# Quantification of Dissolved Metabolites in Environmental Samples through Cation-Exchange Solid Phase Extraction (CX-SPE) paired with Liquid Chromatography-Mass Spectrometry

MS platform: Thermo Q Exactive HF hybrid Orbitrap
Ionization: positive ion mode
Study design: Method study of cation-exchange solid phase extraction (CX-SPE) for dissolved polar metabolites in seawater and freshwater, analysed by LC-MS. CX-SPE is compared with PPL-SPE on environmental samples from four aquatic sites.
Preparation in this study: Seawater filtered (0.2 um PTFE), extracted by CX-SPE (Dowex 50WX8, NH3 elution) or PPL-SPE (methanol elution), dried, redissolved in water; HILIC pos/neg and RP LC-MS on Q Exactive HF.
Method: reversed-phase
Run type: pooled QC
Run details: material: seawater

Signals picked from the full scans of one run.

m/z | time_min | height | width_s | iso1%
346.968 | 1.03 | 7.3e4 | 3 | -
477.979 | 1.03 | 7.1e4 | 2 | -
400.038 | 1.03 | 6.6e4 | 2 | -
299.985 | 1.03 | 5.1e5 | 3 | -
369.007 | 1.03 | 4.0e5 | 3 | -
307.024 | 1.03 | 3.0e5 | 3 | -
329.018 | 1.03 | 2.9e5 | 3 | -
334.978 | 1.03 | 2.9e5 | 3 | -
112.040 | 1.03 | 2.3e5 | 3 | -
327.980 | 1.03 | 2.2e5 | 3 | -
281.974 | 1.03 | 2.0e5 | 3 | -
469.980 | 1.03 | 1.9e5 | 3 | -
380.000 | 1.03 | 1.7e5 | 3 | -
355.976 | 1.03 | 1.6e5 | 3 | -
122.037 | 1.03 | 1.4e5 | 2 | -
237.054 | 1.03 | 1.4e5 | 3 | -
345.991 | 1.03 | 1.3e5 | 3 | -
220.027 | 1.03 | 1.3e5 | 3 | -
304.007 | 1.03 | 1.3e5 | 3 | -
495.057 | 1.03 | 1.3e5 | 2 | -
542.022 | 1.03 | 1.2e5 | 2 | -
505.951 | 1.03 | 1.0e5 | 2 | -
172.133 | 1.03 | 9.7e4 | 4 | -
647.973 | 1.03 | 8.4e4 | 2 | -
252.123 | 1.03 | 7.9e4 | 11 | -
524.995 | 1.03 | 7.9e4 | 2 | -
228.123 | 1.03 | 7.2e4 | 3 | -
314.950 | 1.03 | 7.1e4 | 2 | -
444.003 | 1.03 | 7.1e4 | 2 | -
169.960 | 1.03 | 7.0e4 | 19 | -
411.932 | 1.03 | 6.7e4 | 2 | -
246.965 | 1.04 | 2.3e5 | 3 | -
99.513 | 1.04 | 2.1e5 | 164 | -
325.034 | 1.04 | 1.5e5 | 3 | -
361.997 | 1.04 | 1.3e5 | 3 | -
348.050 | 1.04 | 1.3e5 | 3 | -
342.945 | 1.04 | 1.3e5 | 3 | -
678.988 | 1.04 | 1.3e5 | 2 | -
516.968 | 1.04 | 1.2e5 | 2 | -
250.144 | 1.04 | 1.1e5 | 2 | -
383.971 | 1.04 | 1.0e5 | 3 | -
327.023 | 1.04 | 9.6e4 | 3 | -
336.974 | 1.04 | 9.1e4 | 3 | -
100.510 | 1.04 | 8.6e4 | 110 | -
376.004 | 1.04 | 8.4e4 | 3 | -
387.959 | 1.04 | 7.9e4 | 3 | -
349.962 | 1.04 | 7.4e4 | 3 | -
97.077 | 1.04 | 6.4e4 | 2 | -
141.047 | 1.04 | 5.4e5 | 3 | -
124.539 | 1.04 | 4.3e5 | 3 | -
355.018 | 1.04 | 3.9e5 | 3 | -
269.102 | 1.04 | 3.4e5 | 3 | -
141.034 | 1.04 | 2.2e5 | 4 | -
306.002 | 1.04 | 1.9e5 | 3 | -
272.092 | 1.04 | 1.6e5 | 2 | -
439.048 | 1.04 | 1.3e5 | 2 | -
291.070 | 1.04 | 1.1e5 | 2 | -
94.046 | 1.04 | 9.0e4 | 7 | -
294.101 | 1.04 | 8.1e4 | 2 | -
215.139 | 1.04 | 7.8e4 | 3 | -
104.026 | 1.04 | 7.6e4 | 2 | -
186.149 | 1.04 | 7.5e4 | 3 | -
153.949 | 1.04 | 7.3e4 | 8 | -
238.144 | 1.04 | 6.6e4 | 3 | -
113.031 | 1.05 | 4.9e5 | 3 | -
137.071 | 1.05 | 1.9e5 | 3 | -
363.160 | 1.05 | 1.4e5 | 2 | -
339.977 | 1.05 | 1.3e5 | 3 | -
203.013 | 1.05 | 1.1e5 | 3 | -
101.523 | 1.05 | 9.2e4 | 1 | -
99.014 | 1.05 | 8.9e4 | 10 | -
181.097 | 1.05 | 7.6e4 | 6 | -
214.253 | 1.05 | 7.0e4 | 7 | -
287.992 | 1.05 | 6.5e4 | 2 | -
109.065 | 1.05 | 6.4e4 | 7 | -
398.022 | 1.05 | 1.8e5 | 2 | -
205.029 | 1.05 | 1.7e5 | 2 | -
115.964 | 1.05 | 1.6e5 | 195 | -
128.036 | 1.05 | 1.2e5 | 4 | -
481.187 | 1.05 | 1.0e5 | 2 | -
142.123 | 1.05 | 9.3e4 | 12 | -
177.034 | 1.05 | 7.7e4 | 1 | -
99.045 | 1.06 | 4.8e5 | 3 | -
233.531 | 1.06 | 2.4e5 | 2 | -
196.028 | 1.06 | 2.4e5 | 2 | -
173.071 | 1.06 | 1.6e5 | 3 | -
119.031 | 1.06 | 1.1e5 | 3 | -
151.950 | 1.06 | 9.6e4 | 47 | -
252.160 | 1.06 | 6.5e4 | 3 | -
191.023 | 1.06 | 6.5e4 | 1 | -
152.071 | 1.06 | 5.2e5 | 3 | -
153.041 | 1.06 | 1.5e5 | 2 | -
173.012 | 1.06 | 1.3e5 | 2 | -
113.024 | 1.06 | 1.2e5 | 3 | -
116.529 | 1.06 | 1.0e5 | 10 | -
107.523 | 1.06 | 7.5e4 | 3 | -
133.086 | 1.07 | 4.4e5 | 2 | -
200.071 | 1.07 | 2.3e5 | 2 | -
279.075 | 1.07 | 1.6e5 | 3 | -
280.176 | 1.07 | 1.6e5 | 2 | -
223.097 | 1.07 | 1.4e5 | 60 | -
284.188 | 1.07 | 1.3e5 | 1 | -
254.139 | 1.07 | 1.3e5 | 3 | -
294.228 | 1.07 | 1.0e5 | 2 | -
274.111 | 1.07 | 9.6e4 | 2 | -
258.080 | 1.07 | 8.5e4 | 2 | -
137.552 | 1.07 | 8.3e4 | 2 | -
155.992 | 1.07 | 7.7e4 | 8 | -
137.988 | 1.07 | 7.4e4 | 31 | -
216.134 | 1.07 | 7.1e4 | 2 | -
412.043 | 1.08 | 3.3e5 | 2 | -
177.112 | 1.08 | 2.7e5 | 2 | -
233.079 | 1.08 | 1.4e5 | 2 | -
169.069 | 1.08 | 1.4e5 | 2 | -
222.486 | 1.08 | 1.4e5 | 5 | -
191.091 | 1.08 | 1.3e5 | 2 | -
119.036 | 1.08 | 1.1e5 | 3 | -
187.094 | 1.08 | 9.0e4 | 2 | -
165.112 | 1.08 | 7.9e4 | 2 | -
287.052 | 1.08 | 7.3e4 | 2 | -
220.051 | 1.08 | 6.6e4 | 28 | -
233.038 | 1.08 | 5.9e5 | 2 | -
182.104 | 1.08 | 5.9e5 | 2 | -
191.075 | 1.08 | 4.9e5 | 2 | -
113.065 | 1.08 | 4.7e5 | 2 | -
237.060 | 1.08 | 4.1e5 | 2 | -
215.028 | 1.08 | 4.0e5 | 2 | -
138.043 | 1.08 | 3.6e5 | 2 | -
126.042 | 1.08 | 3.6e5 | 2 | -
179.567 | 1.08 | 3.5e5 | 2 | -
136.087 | 1.08 | 3.3e5 | 2 | -
152.128 | 1.08 | 3.2e5 | 3 | -
170.562 | 1.08 | 2.9e5 | 2 | -
132.072 | 1.08 | 2.9e5 | 2 | -
321.123 | 1.08 | 2.9e5 | 2 | -
114.534 | 1.08 | 2.9e5 | 2 | -
114.049 | 1.08 | 2.7e5 | 2 | -
234.077 | 1.08 | 2.7e5 | 2 | -
115.076 | 1.08 | 2.4e5 | 4 | -
205.044 | 1.08 | 2.1e5 | 2 | -
209.065 | 1.08 | 2.0e5 | 2 | -
154.098 | 1.08 | 2.0e5 | 2 | -
247.044 | 1.08 | 1.9e5 | 2 | -
226.129 | 1.08 | 1.7e5 | 3 | -
159.054 | 1.08 | 1.6e5 | 2 | -
246.070 | 1.08 | 1.6e5 | 2 | -
135.548 | 1.08 | 1.6e5 | 2 | -
144.052 | 1.08 | 1.6e5 | 3 | -
95.061 | 1.08 | 1.5e5 | 3 | -
453.069 | 1.08 | 1.5e5 | 2 | -
180.159 | 1.08 | 1.3e5 | 3 | -
260.076 | 1.08 | 1.1e5 | 2 | -
219.050 | 1.08 | 1.1e5 | 1 | -
168.059 | 1.08 | 1.0e5 | 1 | -
138.566 | 1.08 | 9.7e4 | 2 | -
233.084 | 1.08 | 9.5e4 | 2 | -
257.186 | 1.08 | 9.0e4 | 2 | -
246.026 | 1.08 | 8.9e4 | 2 | -
251.076 | 1.08 | 7.9e4 | 2 | -
110.035 | 1.08 | 7.6e4 | 2 | -
289.029 | 1.08 | 7.6e4 | 2 | -
116.547 | 1.08 | 7.6e4 | 3 | -
275.998 | 1.08 | 7.5e4 | 2 | -
239.056 | 1.08 | 7.3e4 | 2 | -
123.539 | 1.09 | 5.6e5 | 2 | -
159.028 | 1.09 | 5.4e5 | 2 | -
254.160 | 1.09 | 5.2e5 | 3 | 13
135.102 | 1.09 | 2.8e5 | 3 | -
272.027 | 1.09 | 2.6e5 | 2 | -
231.000 | 1.09 | 1.9e5 | 2 | -
147.056 | 1.09 | 1.6e5 | 3 | -
221.075 | 1.09 | 1.5e5 | 2 | -
340.117 | 1.09 | 1.4e5 | 1 | -
117.091 | 1.09 | 1.3e5 | 3 | -
248.003 | 1.09 | 1.1e5 | 2 | -
167.068 | 1.09 | 1.1e5 | 2 | -
308.016 | 1.09 | 9.7e4 | 3 | -
153.057 | 1.09 | 8.1e4 | 2 | -
155.560 | 1.09 | 6.9e4 | 2 | -
209.102 | 1.09 | 5.0e5 | 3 | -
219.054 | 1.09 | 1.6e5 | 4 | -
155.069 | 1.09 | 8.6e4 | 9 | -
272.170 | 1.09 | 6.9e4 | 2 | -
111.044 | 1.10 | 4.3e5 | 3 | -
219.134 | 1.10 | 1.6e5 | 4 | -
168.063 | 1.10 | 2.9e5 | 3 | -
191.139 | 1.10 | 2.5e5 | 3 | -
222.149 | 1.10 | 1.2e5 | 3 | -
217.155 | 1.10 | 7.6e4 | 2 | -
225.135 | 1.10 | 6.8e4 | 2 | -
150.091 | 1.10 | 6.6e4 | 13 | -
140.034 | 1.11 | 5.4e5 | 4 | -
125.036 | 1.11 | 4.9e5 | 3 | -
196.100 | 1.11 | 1.8e5 | 2 | -
306.081 | 1.11 | 1.4e5 | 2 | -
119.016 | 1.11 | 9.4e4 | 2 | -
173.025 | 1.11 | 8.8e4 | 2 | -
237.032 | 1.11 | 7.5e4 | 5 | -
195.113 | 1.11 | 1.2e5 | 2 | -
168.102 | 1.11 | 1.0e5 | 4 | -
360.075 | 1.11 | 1.0e5 | 3 | -
225.055 | 1.11 | 8.9e4 | 2 | -
213.094 | 1.11 | 8.8e4 | 3 | -
285.096 | 1.11 | 7.6e4 | 2 | -
144.048 | 1.12 | 4.7e5 | 2 | -
127.125 | 1.12 | 4.0e5 | 3 | -
109.092 | 1.12 | 1.1e5 | 3 | -
164.057 | 1.12 | 9.5e4 | 3 | -
168.138 | 1.12 | 7.1e4 | 9 | -
173.130 | 1.12 | 4.0e5 | 3 | -
189.066 | 1.12 | 1.0e5 | 5 | -
99.014 | 1.12 | 9.3e4 | 5 | -
186.113 | 1.13 | 3.3e5 | 3 | -
189.123 | 1.13 | 1.5e5 | 4 | -
149.060 | 1.13 | 1.1e5 | 4 | -
222.487 | 1.13 | 9.8e4 | 8 | -
135.055 | 1.13 | 8.4e4 | 3 | -
312.202 | 1.13 | 7.5e4 | 2 | -
252.144 | 1.13 | 7.2e4 | 3 | -
103.055 | 1.13 | 6.1e5 | 3 | 8
149.023 | 1.13 | 4.0e5 | 11 | -
322.979 | 1.13 | 1.6e5 | 3 | -
325.017 | 1.13 | 1.4e5 | 3 | -
131.049 | 1.13 | 1.2e5 | 3 | -
384.072 | 1.13 | 1.0e5 | 2 | -
316.007 | 1.13 | 8.1e4 | 3 | -
250.039 | 1.13 | 6.9e4 | 3 | -
307.006 | 1.14 | 4.1e5 | 3 | 10
228.121 | 1.14 | 3.0e5 | 3 | -
348.033 | 1.14 | 2.1e5 | 3 | -
297.996 | 1.14 | 1.7e5 | 3 | -
232.135 | 1.14 | 1.1e5 | 3 | -
283.990 | 1.14 | 8.8e4 | 3 | -
139.075 | 1.14 | 8.3e4 | 20 | -
114.128 | 1.14 | 8.3e4 | 2 | -
156.966 | 1.14 | 7.3e4 | 114 | -
318.983 | 1.14 | 7.1e4 | 2 | -
157.086 | 1.14 | 7.0e4 | 7 | -
302.001 | 1.14 | 6.7e4 | 2 | -
163.573 | 1.14 | 6.6e4 | 2 | -
171.993 | 1.14 | 2.8e5 | 323 | -
188.128 | 1.14 | 1.7e5 | 3 | -
110.522 | 1.14 | 1.1e5 | 3 | -
290.091 | 1.14 | 6.5e4 | 2 | -
144.102 | 1.15 | 4.7e5 | 4 | -
184.097 | 1.15 | 6.8e4 | 7 | -
119.031 | 1.15 | 6.5e4 | 4 | -
177.055 | 1.15 | 2.1e5 | 107 | -
181.026 | 1.15 | 1.2e5 | 3 | -
236.128 | 1.15 | 7.6e4 | 8 | -
236.985 | 1.15 | 7.2e4 | 27 | -
149.023 | 1.16 | 3.8e5 | 2 | -
318.166 | 1.16 | 1.4e5 | 3 | -
171.063 | 1.16 | 1.1e5 | 3 | -
226.084 | 1.16 | 7.6e4 | 3 | -
202.144 | 1.17 | 1.5e5 | 4 | -
183.988 | 1.17 | 7.1e4 | 2 | -
247.943 | 1.17 | 6.5e4 | 46 | -
203.139 | 1.17 | 1.5e5 | 4 | -
114.972 | 1.18 | 1.3e5 | 140 | -
103.087 | 1.18 | 4.5e5 | 3 | -
269.160 | 1.18 | 7.9e4 | 2 | -
183.988 | 1.18 | 7.4e4 | 2 | -
208.133 | 1.18 | 7.2e4 | 11 | -
214.253 | 1.19 | 8.3e4 | 4 | -
159.113 | 1.19 | 7.6e4 | 5 | -
197.116 | 1.19 | 7.0e4 | 2 | -
204.087 | 1.19 | 7.0e4 | 4 | -
296.971 | 1.19 | 6.7e4 | 8 | -
253.107 | 1.19 | 2.2e5 | 3 | -
130.967 | 1.19 | 2.0e5 | 140 | -
127.076 | 1.19 | 1.4e5 | 13 | -
465.192 | 1.19 | 1.2e5 | 3 | -
213.925 | 1.19 | 1.2e5 | 4 | -
296.116 | 1.19 | 1.1e5 | 3 | -
149.955 | 1.19 | 1.0e5 | 2 | -
233.150 | 1.19 | 8.3e4 | 4 | -
148.977 | 1.20 | 2.7e5 | 154 | -
110.522 | 1.20 | 1.2e5 | 3 | -
151.953 | 1.20 | 1.0e5 | 3 | -
232.928 | 1.20 | 8.2e4 | 14 | -
116.972 | 1.20 | 7.2e4 | 45 | -
165.112 | 1.20 | 5.1e5 | 3 | -
187.094 | 1.20 | 2.7e5 | 3 | -
210.170 | 1.20 | 2.6e5 | 3 | -
182.139 | 1.20 | 1.5e5 | 3 | -
196.118 | 1.20 | 1.0e5 | 3 | -
354.033 | 1.20 | 7.5e4 | 90 | -
97.029 | 1.21 | 3.6e5 | 3 | -
119.061 | 1.21 | 2.4e5 | 3 | -
201.074 | 1.21 | 1.5e5 | 3 | -
179.091 | 1.21 | 8.2e4 | 4 | -
127.029 | 1.21 | 7.0e4 | 2 | -
151.937 | 1.21 | 6.4e4 | 72 | -
224.149 | 1.22 | 8.2e4 | 3 | -
117.091 | 1.22 | 2.9e5 | 3 | -
152.128 | 1.22 | 2.4e5 | 3 | -
212.023 | 1.22 | 1.1e5 | 3 | -
219.054 | 1.22 | 8.9e4 | 3 | -
221.024 | 1.22 | 8.2e4 | 3 | -
116.547 | 1.22 | 6.9e4 | 4 | -
115.039 | 1.23 | 3.8e5 | 3 | -
99.014 | 1.23 | 9.4e4 | 4 | -
159.030 | 1.23 | 2.4e5 | 156 | -
247.136 | 1.23 | 8.6e4 | 4 | -
237.075 | 1.23 | 7.3e4 | 18 | -
203.023 | 1.24 | 8.4e4 | 5 | -
183.113 | 1.25 | 1.5e5 | 4 | -
168.565 | 1.25 | 8.3e4 | 16 | -
207.044 | 1.25 | 8.1e4 | 3 | -
266.161 | 1.25 | 7.1e4 | 3 | -
230.048 | 1.25 | 1.7e5 | 3 | -
148.039 | 1.25 | 1.4e5 | 4 | -
110.522 | 1.26 | 1.1e5 | 3 | -
350.049 | 1.26 | 6.6e4 | 2 | -
138.091 | 1.26 | 2.1e5 | 5 | -
166.050 | 1.26 | 1.6e5 | 3 | -
261.144 | 1.26 | 8.6e4 | 9 | -
211.108 | 1.26 | 6.5e4 | 4 | -
124.076 | 1.27 | 2.2e5 | 5 | -
214.143 | 1.27 | 1.1e5 | 4 | -
138.055 | 1.27 | 2.1e5 | 4 | -
173.071 | 1.27 | 2.0e5 | 6 | -
164.093 | 1.27 | 1.7e5 | 3 | -
99.081 | 1.27 | 1.3e5 | 11 | -
119.049 | 1.27 | 9.1e4 | 3 | -
197.100 | 1.28 | 1.1e5 | 3 | -
189.066 | 1.28 | 7.6e4 | 3 | -
221.070 | 1.28 | 1.6e5 | 3 | -
219.032 | 1.28 | 1.3e5 | 3 | -
235.076 | 1.28 | 9.1e4 | 3 | -
203.059 | 1.29 | 4.2e5 | 3 | -
130.086 | 1.29 | 2.3e5 | 4 | -
129.062 | 1.29 | 1.2e5 | 3 | -
99.014 | 1.29 | 1.0e5 | 4 | -
98.061 | 1.29 | 6.3e5 | 3 | -
244.086 | 1.29 | 3.0e5 | 3 | -
136.051 | 1.29 | 2.4e5 | 2 | -
140.570 | 1.29 | 9.7e4 | 2 | -
250.144 | 1.29 | 8.6e4 | 4 | -
120.057 | 1.29 | 7.6e4 | 4 | -
151.062 | 1.29 | 7.0e4 | 2 | -
135.044 | 1.30 | 1.9e5 | 4 | -
206.175 | 1.30 | 1.4e5 | 3 | -
304.007 | 1.30 | 7.1e4 | 3 | -
125.096 | 1.30 | 4.9e5 | 3 | -
183.099 | 1.30 | 4.8e5 | 3 | -
138.128 | 1.30 | 2.2e5 | 4 | -
107.086 | 1.30 | 2.0e5 | 3 | -
134.060 | 1.30 | 1.9e5 | 3 | -
110.522 | 1.30 | 1.2e5 | 2 | -
106.066 | 1.31 | 9.9e4 | 3 | -
245.070 | 1.31 | 7.4e4 | 3 | -
176.972 | 1.31 | 3.5e5 | 166 | -
99.045 | 1.31 | 3.1e5 | 6 | -
264.160 | 1.31 | 9.4e4 | 6 | -
153.949 | 1.31 | 6.4e4 | 50 | -
186.956 | 1.32 | 3.9e5 | 170 | -
163.050 | 1.32 | 1.7e5 | 3 | -
179.128 | 1.32 | 1.0e5 | 2 | -
167.120 | 1.32 | 7.7e4 | 2 | -
177.112 | 1.32 | 6.9e4 | 3 | -
277.105 | 1.32 | 1.1e5 | 3 | -
93.070 | 1.32 | 1.0e5 | 4 | -
367.215 | 1.32 | 8.1e4 | 2 | -
199.095 | 1.32 | 6.4e4 | 6 | -
140.034 | 1.33 | 3.6e5 | 3 | -
132.004 | 1.33 | 2.3e5 | 146 | -
91.055 | 1.33 | 2.2e5 | 5 | -
209.139 | 1.33 | 1.4e5 | 3 | -
222.486 | 1.33 | 1.2e5 | 3 | -
201.110 | 1.33 | 1.1e5 | 3 | -
173.129 | 1.33 | 9.3e4 | 2 | -
133.086 | 1.33 | 8.9e4 | 3 | -
235.118 | 1.33 | 8.4e4 | 3 | -
254.136 | 1.33 | 7.9e4 | 5 | -
234.995 | 1.33 | 7.5e4 | 3 | -
204.967 | 1.33 | 6.6e4 | 73 | -
228.232 | 1.33 | 6.5e4 | 87 | -
170.081 | 1.33 | 6.4e4 | 17 | -
149.023 | 1.34 | 3.6e5 | 4 | -
139.982 | 1.34 | 1.9e5 | 193 | -
155.107 | 1.34 | 1.8e5 | 12 | -
213.196 | 1.34 | 1.2e5 | 3 | -
231.120 | 1.34 | 9.2e4 | 3 | -
249.135 | 1.34 | 8.5e4 | 3 | -
111.044 | 1.34 | 5.8e5 | 3 | -
208.028 | 1.34 | 1.0e5 | 3 | -
221.060 | 1.34 | 1.0e5 | 2 | -
217.039 | 1.34 | 9.6e4 | 2 | -
160.076 | 1.34 | 7.1e4 | 2 | -
303.142 | 1.34 | 7.0e4 | 4 | -
178.123 | 1.35 | 5.7e5 | 4 | -
253.128 | 1.35 | 5.3e5 | 3 | 12
298.186 | 1.35 | 5.2e5 | 3 | 15
275.110 | 1.35 | 3.1e5 | 3 | -
316.197 | 1.35 | 1.8e5 | 4 | -
109.065 | 1.35 | 1.1e5 | 13 | -
110.522 | 1.35 | 1.1e5 | 2 | -
258.065 | 1.35 | 8.6e4 | 2 | -
